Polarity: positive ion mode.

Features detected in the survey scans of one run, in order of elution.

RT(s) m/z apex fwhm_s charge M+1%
940 165.989 2.5e1 4 - -
940 453.775 1.7e1 5 - -
940 553.547 5.8e1 49 - -
940 546.496 5.8e1 8 - -
940 226.946 3.6e1 6 - -
940 499.492 2.5e1 7 - -
940 643.582 2.2e1 7 - -
940 162.906 1.1e1 4 - -
941 569.570 4.9e1 6 - -
941 652.654 4.8e1 4 - -
941 482.467 4.7e1 11 1 41
941 544.481 3.4e1 10 - -
941 686.641 3.3e1 10 - -
941 306.900 1.9e1 6 - -
941 701.675 1.8e1 6 - -
941 369.275 1.1e1 4 - -
941 456.824 1.0e1 5 - -
941 157.082 6.5e1 20 - -
941 496.480 6.2e1 20 - -
941 506.466 3.9e1 14 - -
941 651.646 3.7e1 8 - -
941 718.706 2.7e1 5 - -
941 114.015 1.7e1 3 - -
941 585.631 1.6e1 4 - -
941 245.882 1.4e1 4 - -
941 117.956 1.1e1 7 - -
942 537.515 4.6e1 13 - -
942 528.549 3.4e1 5 1 44
942 142.990 2.9e1 13 - -
942 500.519 2.1e1 4 - -
942 452.421 1.5e1 4 - -
942 183.965 1.1e1 4 - -
942 596.612 6.4e1 4 - -
942 646.626 6.1e1 4 1 65
942 666.688 3.3e1 6 - -
942 694.709 2.4e1 5 - -
942 454.433 2.0e1 4 - -
943 560.511 6.0e1 5 - -
943 676.661 4.3e1 3 - -
943 523.496 4.2e1 9 - -
943 440.424 1.1e1 5 - -
943 591.561 5.2e1 6 - -
943 553.535 4.5e1 5 - -
943 561.518 3.9e1 4 - -
943 626.657 2.1e1 5 - -
943 101.960 1.3e1 5 - -
944 610.613 6.7e1 7 - -
944 498.497 5.3e1 11 - -
944 112.517 4.9e1 7 - -
944 158.964 3.5e1 9 - -
944 665.674 3.1e1 5 - -
944 527.541 2.8e1 3 - -
944 362.928 1.1e1 4 - -
944 650.650 6.7e1 11 1 50
944 646.615 6.5e1 7 - -
944 640.574 3.6e1 6 - -
944 617.585 3.2e1 3 - -
945 586.526 5.7e1 27 - -
945 525.506 4.9e1 5 - -
945 642.582 4.1e1 7 - -
945 541.545 3.8e1 10 - -
945 692.694 3.7e1 9 - -
945 521.481 3.5e1 16 - -
945 688.676 3.4e1 5 - -
945 615.555 3.0e1 5 - -
945 138.973 2.5e1 10 - -
945 557.573 2.0e1 6 - -
945 520.482 5.9e1 12 - -
945 575.531 4.1e1 9 - -
945 633.606 3.8e1 12 - -
945 673.638 3.2e1 4 - -
945 587.537 2.6e1 7 - -
945 513.520 2.3e1 5 - -
945 732.737 1.9e1 5 - -
945 186.145 1.5e1 4 - -
946 226.952 5.2e1 12 - -
946 563.526 4.6e1 9 - -
946 573.399 2.7e1 4 - -
946 485.489 1.6e1 2 - -
946 458.469 1.6e1 3 - -
946 754.712 1.5e1 4 - -
946 663.440 1.1e1 5 - -
946 662.645 6.2e1 13 - -
946 563.534 5.2e1 8 - -
946 556.560 4.0e1 5 - -
946 146.980 3.7e1 10 - -
946 549.527 3.6e1 5 - -
946 702.677 3.2e1 6 - -
946 659.633 2.7e1 3 - -
946 629.574 2.6e1 4 - -
946 101.011 1.9e1 10 - -
946 568.428 1.7e1 7 - -
946 742.727 1.5e1 3 - -
947 534.495 6.6e1 16 - -
947 542.559 4.1e1 5 - -
947 690.680 3.6e1 5 - -
947 484.473 3.6e1 4 - -
947 660.642 5.3e1 3 - -
947 603.564 4.4e1 2 - -
947 597.613 3.7e1 5 - -
